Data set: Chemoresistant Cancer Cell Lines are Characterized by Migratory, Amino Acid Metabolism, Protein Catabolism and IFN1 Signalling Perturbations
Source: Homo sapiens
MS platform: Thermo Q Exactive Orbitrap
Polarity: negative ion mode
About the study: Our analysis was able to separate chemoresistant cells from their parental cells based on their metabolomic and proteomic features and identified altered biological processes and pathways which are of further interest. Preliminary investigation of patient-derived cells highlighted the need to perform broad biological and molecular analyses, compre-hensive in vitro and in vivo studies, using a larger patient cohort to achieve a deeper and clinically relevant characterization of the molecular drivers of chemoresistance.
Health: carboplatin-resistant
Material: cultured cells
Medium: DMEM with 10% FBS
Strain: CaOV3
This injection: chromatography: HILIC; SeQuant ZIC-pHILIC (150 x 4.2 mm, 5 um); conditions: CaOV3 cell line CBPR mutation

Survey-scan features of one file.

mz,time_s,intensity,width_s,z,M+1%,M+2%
587.2010,726,8.6e5,9,-,-,-
143.0462,726,5.9e5,9,-,-,-
452.3313,726,5.7e5,5,-,-,-
240.0463,727,1.9e6,12,-,-,-
364.4340,727,1.2e6,5,-,-,-
210.9905,727,8.3e5,8,-,-,-
539.9272,728,3.0e6,14,1,14,-
433.9636,728,2.7e6,13,-,-,-
406.4245,728,1.4e6,12,-,-,-
371.2184,728,1.2e6,17,-,-,-
437.4121,728,1.1e6,10,-,-,-
302.9024,728,1.0e6,16,-,-,-
213.9697,728,7.0e5,8,-,-,-
129.0167,729,2.5e6,139,-,-,-
367.9919,729,1.2e6,13,-,-,-
517.9460,729,9.8e5,13,-,-,-
328.0000,729,8.2e5,10,-,-,-
395.4339,729,7.4e5,5,-,-,-
199.1337,729,7.4e5,21,-,-,-
98.9666,729,6.5e5,13,-,-,-
417.4156,730,1.5e6,13,-,-,-
495.9640,730,1.0e6,7,-,-,-
176.0712,730,8.2e5,11,-,-,-
206.8356,730,6.7e5,32,-,-,-
473.9557,731,2.3e6,13,-,-,-
96.9880,731,1.2e6,26,-,-,-
459.4074,731,1.1e6,9,-,-,-
214.7975,733,7.1e5,11,-,-,-
105.0191,737,6.8e5,14,-,-,-
100.9822,737,6.6e5,5,-,-,-
472.6296,738,9.6e5,34,-,-,-
474.6277,739,9.5e5,29,-,-,-
385.6951,740,4.0e6,34,-,-,-
216.9702,740,6.8e5,35,-,-,-
212.7999,740,5.5e5,22,-,-,-
405.6587,741,7.8e5,16,-,-,-
295.7677,741,5.6e5,24,-,-,-
220.0198,741,5.6e5,14,-,-,-
577.9019,742,2.1e6,13,-,-,-
648.3388,742,6.6e5,10,-,-,-
251.1008,743,8.5e5,10,-,-,-
681.3179,743,7.2e5,14,-,-,-
564.3623,743,6.4e5,7,-,-,-
447.4081,743,6.0e5,11,-,-,-
154.0483,744,4.4e6,14,1,7,-
198.0380,744,3.9e6,14,1,7,-
365.9764,744,3.5e6,14,-,-,-
387.6929,744,1.6e6,34,-,-,-
238.0305,744,1.4e6,12,-,-,-
303.7649,744,1.3e6,33,-,-,-
405.4168,744,9.7e5,16,-,-,-
273.9249,744,8.3e5,14,-,-,-
500.3900,744,7.7e5,13,-,-,-
734.3002,744,7.4e5,6,-,-,-
189.8644,744,7.4e5,35,-,-,-
749.8403,744,6.6e5,10,-,-,-
304.8824,744,6.3e5,15,-,-,-
409.9662,745,1.6e6,13,-,-,-
436.4031,745,1.6e6,14,-,-,-
260.0125,745,1.3e6,10,-,-,-
300.8867,745,8.8e5,18,-,-,-
120.0696,745,7.3e5,16,-,-,-
363.4260,745,7.0e5,12,-,-,-
476.6259,745,6.9e5,22,-,-,-
451.9446,745,5.7e5,8,-,-,-
431.9479,746,4.0e6,14,1,17,-
383.4221,746,2.0e6,13,-,-,-
416.4076,746,1.6e6,9,-,-,-
621.8944,746,1.0e6,14,-,-,-
458.3990,746,8.9e5,13,-,-,-
553.3715,746,7.0e5,9,-,-,-
399.6651,746,6.3e5,14,-,-,-
471.9403,747,3.0e6,13,1,13,-
643.8763,747,1.8e6,12,-,-,-
118.8967,747,1.6e6,32,-,-,-
493.9483,747,1.4e6,12,-,-,-
515.9301,747,1.4e6,14,-,-,-
212.9989,747,1.0e6,69,-,-,-
340.9448,747,7.7e5,36,-,-,-
599.9127,747,7.6e5,12,-,-,-
334.9183,747,7.1e5,9,-,-,-
318.7240,747,5.5e5,17,-,-,-
537.9120,748,3.7e6,14,-,-,-
652.7848,748,1.9e6,26,-,-,-
302.8846,748,9.7e5,14,-,-,-
489.3987,749,6.0e5,14,-,-,-
228.9075,750,8.3e5,6,-,-,-
595.3599,750,6.3e5,15,-,-,-
188.9215,751,7.2e5,33,-,-,-
758.7531,751,9.1e5,24,-,-,-
547.8266,751,5.5e5,31,-,-,-
683.8141,752,1.0e6,6,-,-,-
150.9986,752,6.7e5,25,-,-,-
357.9068,752,6.1e5,34,-,-,-
614.8001,753,8.9e5,17,-,-,-
301.7669,753,7.9e5,34,-,-,-
102.9896,753,6.1e5,16,-,-,-
811.7593,753,5.9e5,4,-,-,-
970.6798,753,5.8e5,7,-,-,-
760.7509,754,7.7e5,16,-,-,-
283.8009,754,6.4e5,35,-,-,-
91.6382,754,5.9e5,25,-,-,-
771.7408,756,1.5e6,16,-,-,-
164.9639,756,1.0e6,14,-,-,-
833.7414,756,9.2e5,5,-,-,-
451.8766,756,8.5e5,15,-,-,-
714.8151,756,6.5e5,24,-,-,-
246.8978,756,5.9e5,24,-,-,-
736.7967,757,1.3e6,9,-,-,-
504.8589,757,1.1e6,25,-,-,-
588.8408,757,8.2e5,6,-,-,-
208.9537,757,6.7e5,30,-,-,-
791.7421,758,1.2e6,11,-,-,-
1098.6511,758,1.2e6,24,-,-,-
601.8043,758,1.2e6,15,-,-,-
641.8224,758,9.3e5,16,-,-,-
716.7868,758,8.9e5,8,-,-,-
696.7770,758,8.9e5,19,-,-,-
493.8671,758,7.7e5,18,-,-,-
826.7279,758,6.7e5,14,-,-,-
705.7955,759,8.7e5,11,-,-,-
379.8884,759,8.7e5,27,-,-,-
146.9794,759,7.0e5,20,-,-,-
886.7233,760,8.1e5,14,-,-,-
672.8246,760,7.8e5,7,-,-,-
897.7054,760,6.9e5,11,-,-,-
91.6381,760,6.2e5,16,-,-,-
303.9084,760,9.4e5,18,-,-,-
707.7696,760,8.7e5,15,-,-,-
643.7953,760,7.9e5,13,-,-,-
780.7582,761,5.9e5,15,-,-,-
432.3696,761,5.8e5,14,-,-,-
222.0979,762,8.9e5,20,-,-,-
537.8688,762,6.8e5,8,-,-,-
244.9464,763,3.5e6,16,-,-,-
356.9783,763,3.4e6,11,-,-,-
442.8954,763,3.0e6,14,-,-,-
424.8100,763,1.4e6,9,-,-,-
207.0507,763,7.1e5,6,-,-,-
186.9717,763,6.8e5,35,-,-,-
242.9486,764,4.3e6,16,-,-,-
251.0145,764,4.0e6,12,-,-,-
409.9096,764,3.0e6,12,-,-,-
422.8115,764,2.1e6,12,-,-,-
127.0399,764,2.0e6,12,-,-,-
313.0900,764,2.0e6,9,-,-,-
572.0790,764,9.5e5,11,-,-,-
278.7970,764,8.1e5,20,-,-,-
506.7931,764,7.2e5,8,-,-,-
484.9236,765,4.0e6,11,-,-,-
418.9526,765,3.6e6,12,-,-,-
336.9316,765,3.6e6,14,2,23,-
335.8772,765,2.6e6,12,-,-,-
348.1060,765,2.0e6,11,-,-,-
335.0717,765,1.3e6,8,-,-,-
544.3862,765,1.2e6,21,-,-,-
568.9065,765,1.2e6,14,-,-,-
524.9160,765,1.2e6,11,-,-,-
548.8606,765,1.1e6,13,-,-,-
432.0627,765,1.1e6,8,-,-,-
357.0535,765,1.1e6,9,-,-,-
431.9035,765,9.4e5,9,-,-,-
601.8444,765,8.0e5,9,-,-,-
301.7673,765,7.3e5,6,-,-,-
123.9708,765,7.1e5,26,-,-,-
92.0675,765,5.9e5,6,-,-,-
389.9139,766,4.2e6,10,-,-,-
407.9234,766,2.4e6,13,-,-,-
396.4308,766,2.3e6,16,-,-,-
392.0697,766,2.0e6,9,-,-,-
378.9230,766,1.4e6,14,-,-,-
233.9830,766,1.2e6,13,-,-,-
440.9606,766,1.1e6,13,-,-,-
420.8135,766,1.1e6,12,-,-,-
297.9030,766,9.0e5,14,-,-,-
140.9728,766,7.9e5,8,-,-,-
390.4156,766,6.9e5,8,-,-,-
135.0296,767,4.6e6,13,-,-,-
356.9278,767,3.4e6,13,2,23,-
145.0243,767,1.9e6,13,-,-,-
433.9723,767,1.6e6,14,-,-,-
396.4684,767,1.3e6,10,-,-,-
908.7834,767,1.2e6,14,-,-,-
148.0582,767,1.1e6,13,-,-,-
380.9902,767,9.5e5,11,-,-,-
206.9393,767,7.8e5,14,-,-,-
566.3678,768,3.1e6,18,-,-,-
370.0877,768,2.2e6,8,-,-,-
145.0970,768,1.6e6,10,-,-,-
555.3770,768,1.6e6,13,-,-,-
387.9970,768,1.4e6,20,-,-,-
590.8893,768,1.4e6,14,-,-,-
572.9225,768,1.4e6,16,-,-,-
144.1723,768,1.2e6,11,-,-,-
145.9361,768,1.1e6,13,-,-,-
383.1216,768,1.1e6,13,-,-,-
533.0499,768,9.3e5,9,-,-,-
303.9460,768,8.0e5,12,-,-,-
625.9043,769,3.8e6,16,-,-,-
480.3992,769,3.1e6,17,-,-,-
619.3498,769,2.6e6,18,-,-,-
586.3669,769,2.6e6,17,-,-,-
449.4136,769,2.1e6,14,-,-,-
343.4491,769,1.8e6,11,-,-,-
354.9414,769,1.7e6,16,-,-,-
405.1035,769,1.6e6,10,-,-,-
416.4649,769,1.4e6,8,-,-,-
498.0334,769,1.0e6,11,-,-,-
408.4248,769,9.3e5,12,-,-,-
639.0142,769,8.8e5,6,-,-,-
300.9525,769,8.7e5,117,-,-,-
566.8699,769,8.2e5,20,-,-,-
286.0304,769,6.9e5,16,-,-,-
606.3862,769,6.4e5,15,-,-,-
316.7258,769,5.5e5,32,-,-,-
391.9947,770,4.0e6,14,-,-,-
145.0733,770,3.1e6,13,-,-,-
497.9589,770,3.0e6,14,-,-,-
559.9310,770,2.5e6,17,-,-,-
466.9587,770,1.9e6,14,-,-,-
449.4490,770,1.8e6,8,-,-,-
692.3337,770,1.5e6,15,-,-,-
475.9763,770,1.4e6,16,-,-,-
469.4486,770,1.3e6,7,-,-,-
427.0854,770,1.3e6,13,-,-,-
539.9382,770,1.3e6,6,-,-,-
502.4319,770,9.9e5,12,-,-,-
575.3852,770,9.6e5,17,-,-,-
617.3768,770,7.4e5,7,-,-,-
645.9082,770,6.9e5,6,-,-,-
396.9325,770,6.0e5,15,-,-,-
639.3515,770,1.8e6,18,-,-,-
502.3954,770,1.7e6,16,-,-,-
486.9555,770,1.6e6,10,-,-,-
650.3504,770,9.9e5,11,-,-,-
731.8687,770,9.9e5,7,-,-,-
342.1189,770,8.7e5,11,-,-,-
592.9210,770,7.6e5,5,-,-,-
467.0778,770,7.6e5,9,-,-,-
163.0392,770,5.9e5,9,-,-,-
203.0517,771,3.6e6,16,-,-,-
438.4219,771,2.3e6,10,-,-,-
581.9406,771,1.7e6,15,-,-,-
301.4580,771,1.4e6,15,-,-,-
628.3677,771,1.1e6,10,-,-,-
220.0586,771,8.6e5,14,-,-,-
608.3581,772,1.2e6,14,2,37,-
520.9437,772,1.1e6,21,-,-,-
597.3684,772,7.7e5,13,-,-,-
89.0272,772,7.1e5,6,-,-,-
321.4541,773,3.3e6,17,-,-,-
151.0608,773,3.0e6,15,-,-,-
533.3824,773,3.0e6,18,-,-,-
460.9056,773,1.8e6,18,-,-,-
672.3321,773,1.6e6,19,-,-,-
692.3300,773,1.4e6,15,-,-,-
385.4398,773,1.0e6,13,-,-,-
831.2781,773,6.6e5,11,-,-,-
778.2949,773,6.4e5,6,-,-,-
307.9939,773,6.2e5,7,-,-,-
91.6377,773,6.0e5,10,-,-,-
321.9561,773,5.8e5,5,-,-,-
290.0876,773,5.5e5,12,-,-,-
513.3855,774,3.7e6,16,-,-,-
603.9226,774,2.5e6,16,-,-,-
427.9194,774,1.9e6,8,2,33,-
943.7972,774,1.8e6,18,-,-,-
105.0191,774,1.5e6,13,-,-,-
513.8877,774,8.5e5,10,-,-,-
190.0936,774,7.2e5,13,-,-,-
400.8953,774,6.0e5,8,-,-,-
374.9374,775,1.8e6,22,-,-,-
256.2361,775,8.1e5,14,-,-,-
681.3513,775,7.1e5,6,-,-,-
745.8142,775,6.6e5,17,-,-,-
461.4067,776,9.4e5,17,-,-,-
96.9695,776,9.0e5,21,-,-,-
569.3337,776,5.9e5,9,-,-,-
491.4046,777,1.4e6,16,-,-,-
150.9985,777,6.8e5,11,-,-,-
164.0383,778,1.2e6,15,-,-,-
241.9213,778,6.7e5,6,-,-,-
932.6920,779,6.0e5,10,-,-,-
619.8466,780,1.0e6,20,-,-,-
406.9161,780,6.7e5,14,-,-,-
180.9260,781,6.6e5,20,-,-,-
686.7768,781,6.1e5,9,-,-,-
472.6294,782,6.8e5,45,-,-,-
295.7690,782,6.0e5,7,-,-,-
320.0918,784,7.9e5,13,-,-,-
176.0715,784,5.7e5,24,-,-,-
305.7629,784,5.7e5,42,-,-,-
206.8362,784,5.6e5,24,-,-,-
185.8680,786,3.7e6,124,-,-,-
228.9130,786,6.0e5,13,-,-,-
695.8026,786,5.9e5,7,-,-,-
560.8162,787,8.4e5,30,-,-,-
845.2292,787,7.4e5,24,-,-,-
558.3428,787,6.3e5,6,-,-,-
829.7969,787,6.1e5,6,-,-,-
652.8182,788,2.3e6,11,-,-,-
337.3962,788,9.6e5,21,-,-,-
267.0247,788,9.1e5,13,-,-,-
652.7896,789,9.9e5,6,-,-,-
482.8766,789,6.6e5,21,-,-,-
187.8661,789,3.2e6,122,-,-,-
245.0427,790,3.8e6,13,1,10,-
234.9808,791,1.3e6,93,-,-,-
294.8686,791,8.6e5,4,-,-,-
703.8233,791,6.1e5,26,-,-,-
228.9075,792,1.0e6,16,-,-,-
772.2428,792,7.9e5,11,-,-,-
516.8519,792,7.4e5,6,-,-,-
246.8977,792,5.7e5,14,-,-,-
357.9069,793,9.9e5,26,-,-,-
730.7830,793,8.0e5,9,-,-,-
739.7597,793,7.7e5,11,-,-,-
966.7590,793,7.7e5,17,-,-,-
166.9640,793,6.5e5,16,-,-,-
162.9738,793,6.1e5,20,-,-,-
756.8063,794,1.0e6,8,-,-,-
851.7790,794,9.0e5,15,-,-,-
882.7769,795,9.8e5,9,-,-,-
875.7335,795,9.2e5,7,-,-,-
939.7008,795,8.3e5,9,-,-,-
655.7889,795,7.1e5,14,-,-,-
648.1167,796,8.1e5,12,-,-,-
840.7875,796,7.8e5,21,-,-,-
745.8147,796,7.3e5,21,-,-,-
917.7233,796,6.7e5,18,-,-,-
103.4123,796,5.8e5,35,-,-,-
331.5548,797,1.0e6,16,-,-,-
283.8009,797,9.1e5,72,-,-,-
256.2360,798,7.3e5,37,-,-,-
516.3515,798,7.2e5,16,-,-,-
600.3337,798,6.3e5,9,-,-,-
358.9076,798,6.2e5,17,-,-,-
664.3071,798,6.2e5,19,-,-,-
96.9879,799,1.7e6,64,-,-,-
248.0206,799,7.7e5,12,-,-,-
738.1115,799,7.4e5,26,-,-,-
937.7347,799,6.8e5,5,-,-,-
143.9911,799,5.9e5,29,-,-,-
301.7670,799,5.5e5,5,-,-,-
188.9566,799,9.3e5,15,-,-,-
893.7684,799,8.5e5,31,-,-,-
778.7887,800,9.1e5,41,-,-,-
569.8340,800,7.0e5,18,-,-,-
873.7623,800,6.7e5,10,-,-,-
418.9034,800,6.7e5,34,-,-,-
309.9951,800,6.6e5,16,-,-,-
724.7736,800,6.5e5,9,-,-,-
587.8938,800,5.7e5,13,-,-,-
278.7971,801,8.3e5,63,-,-,-
204.0308,801,6.0e5,8,-,-,-
272.9059,801,5.8e5,33,-,-,-
294.8688,802,9.1e5,8,-,-,-
390.8789,802,7.9e5,45,-,-,-
653.3162,802,6.4e5,24,-,-,-
605.8818,802,5.9e5,18,-,-,-
294.8764,802,5.7e5,8,-,-,-
481.9304,803,8.2e5,13,-,-,-
756.8058,803,7.4e5,8,-,-,-
948.7256,803,6.8e5,8,-,-,-
91.6355,803,5.6e5,21,-,-,-
746.7527,804,9.8e5,13,-,-,-
686.0993,804,7.1e5,8,-,-,-
898.2076,804,6.4e5,19,-,-,-
704.1039,804,6.2e5,8,-,-,-
375.9663,805,8.3e5,13,-,-,-
315.4009,805,6.7e5,34,-,-,-
432.8698,805,6.0e5,27,-,-,-
270.0027,805,5.7e5,10,-,-,-
250.9393,806,4.0e6,102,-,-,-
939.7066,806,8.5e5,10,-,-,-
274.9256,806,7.6e5,85,-,-,-
772.2440,806,7.4e5,13,-,-,-
150.9622,807,9.3e5,70,-,-,-
428.8989,807,7.2e5,6,-,-,-
228.9684,807,5.8e5,10,-,-,-
96.9879,808,1.9e6,31,-,-,-
468.9171,808,1.2e6,16,-,-,-
188.9567,808,8.5e5,5,-,-,-
627.8633,808,6.8e5,17,-,-,-
803.7440,808,7.9e5,13,-,-,-
851.7791,808,7.8e5,12,-,-,-
358.9077,808,6.1e5,28,-,-,-
228.9006,809,6.9e5,8,-,-,-
506.8706,809,6.3e5,9,-,-,-
684.3161,809,5.5e5,8,-,-,-
161.0453,810,3.2e6,19,-,-,-
143.0347,810,2.1e6,18,-,-,-
364.9448,810,1.5e6,16,-,-,-
167.9605,810,1.4e6,106,-,-,-
131.0347,810,1.1e6,14,-,-,-
189.8643,810,9.3e5,69,-,-,-
406.9164,810,7.0e5,33,-,-,-
379.3868,810,5.7e5,36,-,-,-
585.8709,810,5.5e5,6,-,-,-
216.9702,811,1.3e6,25,-,-,-
